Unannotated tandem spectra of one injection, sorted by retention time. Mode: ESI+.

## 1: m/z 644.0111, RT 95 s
269.934 : 79, 310.005 : 87, 313.114 : 95, 315.008 : 101, 372.947 : 103, 393.975 : 140, 455.975 : 132, 456.988 : 125, 518.012 : 177, 540.015 : 80, 561.937 : 100, 582.003 : 177, 599.963 : 119, 602.022 : 671, 603.021 : 138, 604.029 : 103, 637.943 : 134, 644.013 : 999

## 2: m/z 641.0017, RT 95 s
268.920 : 105, 288.925 : 108, 316.990 : 181, 386.234 : 119, 478.001 : 98, 482.129 : 93, 482.714 : 101, 540.012 : 108, 543.206 : 125, 601.904 : 113, 602.022 : 999, 602.147 : 119, 603.029 : 386, 604.036 : 207, 617.976 : 87, 618.378 : 85, 619.978 : 105, 641.001 : 261

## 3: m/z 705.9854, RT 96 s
306.260 : 103, 431.915 : 161, 445.134 : 145, 528.752 : 101, 553.925 : 142, 571.079 : 180, 601.850 : 142, 602.014 : 299, 603.005 : 136, 619.962 : 120, 639.956 : 105, 644.015 : 999, 645.014 : 322, 645.105 : 130, 666.000 : 163, 680.023 : 227, 685.934 : 132, 702.709 : 120

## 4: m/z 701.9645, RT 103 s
336.179 : 99, 413.727 : 103, 415.974 : 59, 433.916 : 148, 457.199 : 95, 555.156 : 55, 564.010 : 107, 598.938 : 112, 602.034 : 460, 603.022 : 107, 644.007 : 999, 645.029 : 82, 659.985 : 57, 680.013 : 175, 685.763 : 55

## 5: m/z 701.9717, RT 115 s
304.960 : 75, 478.003 : 49, 492.926 : 58, 515.954 : 57, 539.124 : 67, 556.644 : 48, 561.996 : 67, 582.000 : 46, 602.017 : 328, 643.902 : 64, 644.010 : 999, 644.987 : 55, 645.027 : 92, 645.968 : 53, 660.054 : 48, 660.956 : 96, 661.039 : 87, 685.988 : 71

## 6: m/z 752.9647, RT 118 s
380.977 : 132, 456.729 : 95, 540.010 : 172, 582.035 : 90, 585.021 : 124, 602.016 : 158, 622.061 : 97, 685.991 : 95, 695.949 : 101, 697.947 : 95, 698.969 : 174, 705.984 : 999, 706.987 : 343, 709.918 : 120, 711.932 : 126, 713.917 : 97, 715.937 : 92, 729.877 : 101

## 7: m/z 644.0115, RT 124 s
185.942 : 88, 228.973 : 106, 331.949 : 96, 398.818 : 112, 415.778 : 122, 419.889 : 129, 453.980 : 156, 519.000 : 85, 540.016 : 123, 577.982 : 93, 582.011 : 213, 601.930 : 118, 602.023 : 882, 603.042 : 259, 604.014 : 139, 624.004 : 88, 639.956 : 153, 644.010 : 999

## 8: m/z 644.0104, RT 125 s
147.993 : 65, 209.068 : 92, 210.951 : 62, 250.927 : 70, 269.930 : 101, 391.970 : 72, 393.878 : 74, 394.976 : 76, 453.942 : 69, 518.005 : 159, 527.068 : 62, 582.037 : 58, 602.027 : 477, 603.017 : 74, 619.965 : 102, 637.975 : 100, 639.966 : 73, 644.014 : 999

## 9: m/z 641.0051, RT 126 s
268.980 : 138, 322.931 : 227, 353.893 : 131, 414.261 : 179, 456.000 : 161, 468.956 : 198, 529.099 : 184, 540.011 : 169, 542.013 : 140, 561.942 : 159, 562.004 : 167, 562.786 : 125, 582.009 : 134, 602.022 : 999, 603.023 : 309, 621.480 : 202, 631.507 : 196, 641.008 : 480

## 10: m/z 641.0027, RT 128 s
248.991 : 85, 268.925 : 72, 328.988 : 109, 448.777 : 81, 455.983 : 76, 507.155 : 79, 515.225 : 61, 528.871 : 73, 537.993 : 59, 540.012 : 72, 543.004 : 84, 597.961 : 81, 599.961 : 65, 602.026 : 999, 603.020 : 114, 630.996 : 104, 631.506 : 77, 641.010 : 166

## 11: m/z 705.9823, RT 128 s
166.001 : 69, 322.159 : 91, 393.977 : 101, 426.995 : 57, 450.902 : 81, 499.956 : 59, 501.005 : 72, 549.710 : 63, 601.759 : 88, 602.042 : 248, 602.421 : 64, 604.042 : 61, 622.023 : 78, 639.978 : 59, 644.017 : 321, 645.035 : 119, 686.974 : 98, 705.985 : 999

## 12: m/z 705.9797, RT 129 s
173.048 : 113, 308.935 : 130, 343.195 : 85, 436.028 : 139, 518.019 : 121, 565.817 : 86, 582.013 : 158, 585.081 : 122, 602.027 : 664, 603.040 : 91, 619.955 : 122, 621.984 : 105, 644.012 : 723, 645.009 : 265, 659.988 : 94, 665.998 : 97, 685.980 : 205, 705.976 : 999

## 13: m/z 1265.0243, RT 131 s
234.900 : 72, 305.164 : 50, 321.204 : 72, 408.831 : 53, 472.682 : 63, 609.913 : 110, 619.069 : 34, 626.538 : 55, 644.007 : 999, 644.991 : 113, 646.016 : 36, 663.084 : 81, 829.648 : 59, 887.672 : 44, 937.808 : 46, 1028.520 : 44, 1080.306 : 63, 1127.380 : 52

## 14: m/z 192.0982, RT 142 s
98.992 : 91, 106.063 : 185, 107.060 : 123, 107.955 : 160, 117.057 : 153, 134.055 : 212, 135.063 : 107, 149.083 : 160, 150.092 : 483, 164.056 : 140, 174.092 : 176, 185.079 : 52, 192.100 : 999

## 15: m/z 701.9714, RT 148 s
274.806 : 99, 302.209 : 58, 339.171 : 126, 376.741 : 77, 494.728 : 78, 540.007 : 84, 551.084 : 98, 582.017 : 166, 602.029 : 200, 603.102 : 75, 613.977 : 104, 622.052 : 48, 641.508 : 109, 643.956 : 64, 644.010 : 999, 645.005 : 299, 692.133 : 62, 699.695 : 62

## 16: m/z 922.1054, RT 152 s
204.104 : 45, 298.143 : 49, 300.979 : 42, 301.072 : 999, 302.085 : 40, 303.077 : 37, 304.067 : 62, 344.007 : 40, 394.030 : 39, 406.441 : 49, 548.575 : 40, 596.120 : 38, 614.041 : 55, 622.024 : 67, 630.914 : 47, 652.825 : 40, 714.030 : 48, 803.866 : 40

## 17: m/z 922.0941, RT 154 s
214.136 : 43, 242.830 : 35, 301.071 : 999, 302.073 : 114, 303.071 : 27, 305.241 : 33, 306.263 : 37, 323.059 : 36, 348.991 : 29, 372.454 : 32, 436.972 : 39, 526.538 : 33, 527.773 : 31, 527.928 : 39, 557.543 : 42, 604.870 : 31, 646.943 : 32, 775.725 : 39

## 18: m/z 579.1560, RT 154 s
254.960 : 154, 301.073 : 999, 302.072 : 124, 303.084 : 59, 316.203 : 158, 317.032 : 152, 323.044 : 171, 339.075 : 73, 341.229 : 127, 433.013 : 58, 447.120 : 66, 518.142 : 36, 518.239 : 91

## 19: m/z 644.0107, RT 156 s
269.915 : 100, 290.012 : 118, 298.980 : 101, 301.986 : 113, 339.004 : 121, 393.970 : 168, 421.922 : 123, 455.977 : 149, 538.028 : 345, 540.006 : 158, 582.027 : 200, 602.030 : 999, 603.015 : 234, 604.040 : 137, 617.982 : 130, 639.988 : 172, 640.098 : 101, 640.997 : 138

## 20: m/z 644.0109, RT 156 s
228.925 : 134, 288.983 : 126, 314.957 : 109, 315.927 : 111, 326.990 : 112, 328.997 : 115, 353.827 : 114, 416.003 : 165, 477.994 : 131, 499.977 : 145, 517.996 : 152, 518.024 : 109, 521.989 : 146, 582.016 : 229, 602.020 : 920, 603.027 : 375, 639.974 : 426, 644.018 : 999

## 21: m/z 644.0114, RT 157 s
125.990 : 103, 234.069 : 68, 267.937 : 72, 360.868 : 78, 435.990 : 88, 453.932 : 71, 539.942 : 72, 539.995 : 72, 543.048 : 78, 562.007 : 118, 582.024 : 90, 602.026 : 999, 603.025 : 205, 623.303 : 71, 637.973 : 106, 639.963 : 90, 641.499 : 191, 644.009 : 983

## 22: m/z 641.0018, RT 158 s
206.921 : 59, 264.936 : 58, 318.984 : 58, 378.182 : 57, 435.825 : 54, 452.553 : 53, 455.986 : 92, 483.287 : 69, 517.999 : 64, 519.994 : 51, 539.999 : 143, 582.008 : 123, 602.023 : 999, 603.034 : 167, 605.021 : 55, 606.123 : 61, 620.997 : 59, 640.999 : 107

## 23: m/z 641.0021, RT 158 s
232.923 : 75, 287.948 : 56, 327.160 : 73, 379.812 : 59, 395.851 : 56, 438.354 : 58, 542.013 : 56, 546.126 : 65, 562.001 : 62, 579.145 : 58, 582.006 : 92, 598.987 : 64, 602.021 : 999, 602.101 : 54, 603.024 : 127, 607.272 : 51, 622.030 : 94, 641.005 : 480

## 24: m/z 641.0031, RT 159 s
216.922 : 95, 258.288 : 78, 261.866 : 83, 266.813 : 77, 284.118 : 69, 288.919 : 74, 329.951 : 70, 344.111 : 72, 352.961 : 77, 393.976 : 77, 399.948 : 97, 460.989 : 103, 497.130 : 105, 520.012 : 104, 542.036 : 81, 602.024 : 999, 603.022 : 159, 617.974 : 82

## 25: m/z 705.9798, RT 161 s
137.986 : 143, 159.072 : 89, 275.061 : 122, 380.194 : 83, 393.978 : 195, 405.240 : 93, 414.868 : 89, 444.002 : 143, 562.839 : 108, 582.014 : 143, 593.977 : 125, 602.017 : 274, 619.959 : 111, 622.026 : 121, 644.016 : 999, 685.974 : 254, 686.976 : 121, 705.970 : 398

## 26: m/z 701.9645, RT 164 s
313.204 : 133, 331.215 : 164, 396.828 : 167, 408.940 : 85, 435.756 : 144, 454.133 : 202, 472.246 : 104, 528.711 : 96, 538.016 : 146, 582.006 : 87, 602.009 : 200, 605.299 : 117, 606.423 : 121, 644.015 : 999, 644.090 : 112, 648.792 : 90, 652.817 : 90, 659.975 : 223

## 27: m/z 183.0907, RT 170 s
97.967 : 332, 97.984 : 152, 102.087 : 111, 113.966 : 170, 141.954 : 71, 142.063 : 55, 143.996 : 123, 155.115 : 78, 156.075 : 33, 161.906 : 113, 165.977 : 102, 183.089 : 999

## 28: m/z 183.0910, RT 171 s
97.967 : 242, 100.928 : 146, 114.097 : 41, 115.053 : 110, 116.969 : 128, 138.017 : 149, 141.958 : 64, 168.069 : 142, 179.125 : 125, 183.088 : 999

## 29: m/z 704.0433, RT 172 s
185.022 : 69, 262.151 : 60, 394.020 : 91, 407.796 : 74, 435.929 : 111, 491.139 : 61, 538.011 : 68, 541.004 : 80, 557.110 : 63, 584.945 : 78, 602.016 : 76, 602.054 : 155, 603.022 : 92, 606.935 : 78, 625.714 : 86, 644.009 : 999, 645.028 : 78, 657.987 : 86

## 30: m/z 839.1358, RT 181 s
218.058 : 47, 218.113 : 999, 219.114 : 195, 220.112 : 68, 221.112 : 69, 254.086 : 42, 269.071 : 40, 420.030 : 57, 427.170 : 66, 479.506 : 43, 480.101 : 42, 524.018 : 54, 570.726 : 42, 622.038 : 62, 626.693 : 70, 644.009 : 119, 669.992 : 47, 714.981 : 49

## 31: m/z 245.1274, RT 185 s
98.062 : 310, 103.053 : 444, 120.079 : 999, 121.074 : 102, 121.089 : 150, 125.069 : 64, 131.044 : 168, 137.070 : 117, 153.067 : 427, 154.071 : 859, 155.068 : 68, 155.085 : 114, 162.994 : 81, 172.110 : 619, 173.121 : 107, 212.912 : 140, 216.024 : 197, 245.130 : 408

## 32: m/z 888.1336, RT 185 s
132.996 : 93, 232.923 : 71, 260.148 : 87, 265.878 : 82, 267.112 : 390, 267.218 : 112, 268.112 : 66, 269.118 : 76, 269.166 : 95, 500.570 : 84, 598.893 : 73, 614.736 : 92, 643.865 : 68, 643.938 : 71, 644.010 : 999, 645.015 : 243, 695.969 : 80, 771.260 : 72

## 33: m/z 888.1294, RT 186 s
264.869 : 107, 264.915 : 79, 267.076 : 75, 267.108 : 136, 414.802 : 66, 597.860 : 72, 601.031 : 96, 622.033 : 91, 622.978 : 107, 643.967 : 159, 644.015 : 999, 645.026 : 200, 646.016 : 110, 681.987 : 72, 713.971 : 93, 723.428 : 93, 784.916 : 97, 814.750 : 93

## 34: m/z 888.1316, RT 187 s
266.912 : 90, 267.051 : 124, 267.099 : 101, 290.897 : 168, 297.090 : 163, 306.947 : 171, 455.765 : 166, 464.839 : 111, 494.885 : 85, 558.790 : 131, 621.995 : 105, 622.040 : 86, 626.212 : 110, 644.018 : 999, 651.440 : 128, 696.002 : 85, 724.649 : 111, 825.707 : 90

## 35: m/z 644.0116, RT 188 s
168.007 : 106, 372.963 : 86, 393.967 : 78, 414.004 : 112, 425.212 : 121, 455.994 : 127, 478.985 : 107, 517.996 : 132, 521.997 : 90, 539.999 : 152, 582.190 : 80, 583.015 : 120, 602.017 : 999, 602.065 : 308, 629.850 : 76, 639.975 : 136, 641.504 : 115, 644.019 : 483

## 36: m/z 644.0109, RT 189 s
187.108 : 64, 258.971 : 86, 334.859 : 71, 403.075 : 72, 410.780 : 70, 438.963 : 64, 455.231 : 72, 459.985 : 59, 482.889 : 69, 499.993 : 75, 534.978 : 67, 584.017 : 59, 602.017 : 999, 603.030 : 213, 604.014 : 89, 617.951 : 79, 639.972 : 263, 644.008 : 464

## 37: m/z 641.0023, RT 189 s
186.968 : 68, 188.003 : 91, 230.051 : 63, 310.944 : 61, 329.102 : 60, 357.902 : 65, 476.761 : 65, 492.980 : 97, 538.000 : 64, 540.011 : 151, 572.211 : 86, 582.026 : 99, 602.024 : 999, 603.019 : 173, 604.030 : 121, 630.801 : 96, 638.149 : 63, 641.001 : 324

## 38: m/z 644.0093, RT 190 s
167.995 : 71, 202.982 : 96, 230.996 : 112, 279.807 : 76, 518.021 : 106, 534.811 : 73, 538.012 : 237, 539.998 : 185, 562.008 : 199, 562.997 : 97, 581.975 : 108, 602.021 : 999, 603.038 : 181, 603.955 : 76, 617.965 : 120, 637.971 : 225, 639.967 : 187, 644.009 : 805

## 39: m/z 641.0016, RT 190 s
123.997 : 67, 138.974 : 48, 176.883 : 62, 331.984 : 64, 396.221 : 58, 432.882 : 49, 458.975 : 53, 475.992 : 44, 518.009 : 72, 540.006 : 122, 540.065 : 55, 540.976 : 58, 546.682 : 70, 602.019 : 999, 603.005 : 187, 617.940 : 52, 620.018 : 59, 631.491 : 46

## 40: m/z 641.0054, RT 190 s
240.882 : 62, 286.842 : 54, 308.986 : 70, 320.179 : 50, 342.669 : 50, 377.065 : 67, 391.895 : 59, 393.979 : 50, 414.253 : 59, 452.746 : 51, 476.963 : 50, 537.002 : 54, 538.001 : 96, 583.998 : 57, 600.010 : 65, 602.021 : 999, 603.018 : 295, 604.020 : 79

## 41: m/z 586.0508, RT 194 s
131.923 : 103, 246.099 : 214, 247.906 : 202, 309.184 : 83, 319.876 : 81, 352.889 : 119, 363.876 : 124, 367.133 : 83, 393.958 : 63, 411.970 : 168, 413.973 : 134, 443.174 : 87, 471.261 : 119, 494.021 : 112, 526.238 : 110, 558.014 : 999, 559.026 : 309, 586.045 : 315

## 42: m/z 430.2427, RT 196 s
102.093 : 66, 103.090 : 72, 115.040 : 95, 123.113 : 169, 126.051 : 60, 147.033 : 61, 159.064 : 169, 160.075 : 46, 160.987 : 49, 173.070 : 59, 184.899 : 53, 216.122 : 999, 217.130 : 192, 242.105 : 49, 242.132 : 77, 328.877 : 65, 427.206 : 46, 430.242 : 80

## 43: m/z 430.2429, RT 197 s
99.046 : 244, 102.089 : 139, 104.099 : 68, 110.093 : 77, 115.039 : 90, 123.115 : 100, 125.094 : 55, 143.058 : 70, 159.017 : 60, 159.064 : 590, 176.096 : 66, 216.023 : 55, 216.123 : 999, 217.124 : 91, 242.134 : 144, 272.989 : 59, 298.206 : 65, 430.247 : 105

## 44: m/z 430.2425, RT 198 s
99.040 : 121, 101.020 : 85, 102.089 : 78, 115.049 : 79, 123.115 : 96, 159.061 : 406, 160.069 : 62, 170.056 : 78, 204.892 : 87, 214.966 : 80, 216.078 : 67, 216.121 : 999, 217.126 : 266, 233.064 : 64, 242.136 : 80, 252.960 : 78, 307.984 : 68, 430.237 : 109

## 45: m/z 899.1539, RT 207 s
218.114 : 526, 218.154 : 70, 219.105 : 72, 220.112 : 77, 278.135 : 999, 279.134 : 452, 298.916 : 69, 350.778 : 101, 419.403 : 87, 421.815 : 87, 443.715 : 62, 487.392 : 124, 546.976 : 74, 573.833 : 70, 581.770 : 70, 623.026 : 103, 643.997 : 147, 711.810 : 69

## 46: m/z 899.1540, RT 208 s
218.112 : 510, 219.111 : 156, 278.134 : 999, 279.131 : 137, 280.144 : 100, 281.184 : 89, 386.426 : 64, 398.839 : 87, 441.752 : 68, 469.180 : 80, 502.918 : 86, 506.931 : 107, 579.249 : 76, 644.010 : 87, 646.017 : 60, 656.717 : 79, 720.236 : 93, 722.990 : 62

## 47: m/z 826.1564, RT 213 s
133.098 : 145, 205.133 : 999, 206.163 : 95, 208.101 : 127, 261.156 : 89, 282.911 : 86, 290.886 : 88, 313.204 : 135, 331.211 : 130, 433.843 : 127, 532.888 : 96, 563.007 : 98, 565.183 : 120, 599.963 : 159, 676.777 : 149, 678.010 : 143, 740.963 : 132, 750.863 : 106

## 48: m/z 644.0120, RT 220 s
143.080 : 69, 220.934 : 66, 227.958 : 87, 228.903 : 94, 286.929 : 68, 290.991 : 77, 331.811 : 68, 351.948 : 71, 371.968 : 76, 517.993 : 109, 518.868 : 78, 520.001 : 138, 539.990 : 107, 602.022 : 999, 603.023 : 217, 604.027 : 75, 639.974 : 185, 644.006 : 461

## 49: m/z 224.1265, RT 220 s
109.096 : 106, 132.957 : 131, 149.884 : 54, 149.936 : 40, 150.089 : 461, 150.998 : 54, 152.105 : 223, 165.136 : 109, 182.120 : 200, 184.962 : 106, 194.079 : 99, 195.086 : 999, 196.088 : 141, 205.927 : 65, 224.126 : 906

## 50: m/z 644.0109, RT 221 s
188.912 : 104, 350.952 : 120, 373.971 : 110, 392.932 : 103, 393.972 : 192, 455.973 : 167, 494.223 : 97, 518.012 : 184, 562.047 : 138, 565.016 : 99, 582.009 : 149, 602.017 : 999, 609.923 : 100, 637.977 : 106, 639.916 : 103, 639.971 : 304, 640.977 : 152, 644.009 : 979

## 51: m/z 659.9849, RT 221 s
285.026 : 166, 285.114 : 181, 309.002 : 209, 345.835 : 114, 353.038 : 129, 455.992 : 134, 494.727 : 106, 531.796 : 149, 539.992 : 190, 541.983 : 110, 602.023 : 999, 603.024 : 332, 606.955 : 105, 640.987 : 134, 650.887 : 131, 657.031 : 166, 657.366 : 174, 657.978 : 159

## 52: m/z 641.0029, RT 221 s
229.917 : 52, 251.200 : 54, 252.096 : 58, 273.123 : 44, 433.915 : 55, 514.811 : 40, 520.015 : 54, 522.000 : 35, 542.913 : 36, 582.012 : 70, 602.018 : 999, 603.032 : 90, 603.119 : 37, 604.026 : 45, 619.968 : 54, 621.492 : 56, 637.977 : 48, 641.000 : 146

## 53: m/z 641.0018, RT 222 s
202.926 : 69, 205.132 : 69, 309.168 : 76, 361.124 : 52, 385.131 : 62, 413.270 : 54, 434.912 : 60, 452.913 : 55, 455.981 : 63, 518.004 : 69, 540.015 : 75, 543.007 : 64, 562.035 : 81, 602.026 : 999, 603.029 : 171, 622.059 : 82, 631.525 : 56, 641.004 : 238

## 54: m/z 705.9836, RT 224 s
226.868 : 83, 360.248 : 96, 419.979 : 113, 429.000 : 101, 518.966 : 93, 571.152 : 86, 573.012 : 96, 583.028 : 85, 583.712 : 115, 586.634 : 88, 597.997 : 111, 602.016 : 250, 607.339 : 101, 622.049 : 115, 637.964 : 108, 644.011 : 999, 674.075 : 88, 705.983 : 259

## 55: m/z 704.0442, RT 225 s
213.091 : 68, 339.113 : 86, 393.014 : 96, 435.966 : 70, 459.044 : 61, 473.938 : 90, 478.702 : 89, 521.325 : 88, 575.936 : 83, 602.014 : 209, 602.057 : 58, 623.093 : 75, 644.008 : 999, 644.980 : 59, 645.041 : 77, 646.008 : 126, 677.970 : 77, 678.978 : 80

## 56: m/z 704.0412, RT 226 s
125.061 : 193, 214.922 : 153, 295.198 : 121, 338.051 : 199, 338.893 : 161, 369.022 : 106, 411.009 : 128, 486.759 : 114, 496.999 : 135, 507.965 : 151, 508.766 : 165, 527.950 : 145, 582.020 : 103, 602.021 : 302, 620.980 : 154, 635.983 : 135, 644.017 : 999, 685.969 : 209

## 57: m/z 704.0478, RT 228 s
133.112 : 88, 227.070 : 84, 314.768 : 87, 378.209 : 61, 399.029 : 82, 399.155 : 89, 417.171 : 67, 423.113 : 64, 435.180 : 79, 453.990 : 67, 466.906 : 70, 488.758 : 83, 489.762 : 58, 523.004 : 71, 602.026 : 126, 644.010 : 999, 645.016 : 207, 691.398 : 61

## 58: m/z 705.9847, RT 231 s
271.054 : 125, 401.079 : 67, 405.953 : 74, 426.801 : 100, 437.669 : 107, 477.003 : 76, 514.869 : 74, 518.008 : 119, 518.980 : 80, 548.485 : 86, 562.901 : 76, 602.016 : 192, 613.880 : 92, 629.230 : 92, 644.010 : 999, 645.008 : 146, 685.969 : 73, 705.983 : 392

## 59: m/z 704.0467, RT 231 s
118.986 : 131, 142.936 : 119, 299.060 : 114, 343.018 : 92, 383.791 : 114, 392.924 : 109, 422.909 : 108, 515.967 : 128, 564.014 : 135, 582.810 : 91, 602.022 : 269, 602.088 : 145, 608.961 : 126, 644.012 : 999, 646.021 : 105, 659.993 : 149, 685.972 : 94, 686.985 : 106

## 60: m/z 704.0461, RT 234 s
184.905 : 121, 188.026 : 167, 222.893 : 101, 282.935 : 112, 294.281 : 114, 397.962 : 95, 407.045 : 110, 468.778 : 103, 552.740 : 99, 561.996 : 103, 563.011 : 110, 602.017 : 286, 602.952 : 136, 603.020 : 169, 639.990 : 103, 644.011 : 999, 645.003 : 346, 685.971 : 236

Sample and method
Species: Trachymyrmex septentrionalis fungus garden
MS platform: maXis
Study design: Fungus gardens of the ant Trachymyrmex septentrionalis were extracted and profiled by LC-MS/MS for metabolomics. Samples are numbered fungus garden extracts with no explicit treatment groups, alongside methanol blanks and standard mixes.
Material: fungus garden
Extract: DCM:MeOH 2:1
Method: C18 UHPLC, maXis Q-TOF ESI
Title: 20180213 NSF FGA metadata MassIVE
Keywords: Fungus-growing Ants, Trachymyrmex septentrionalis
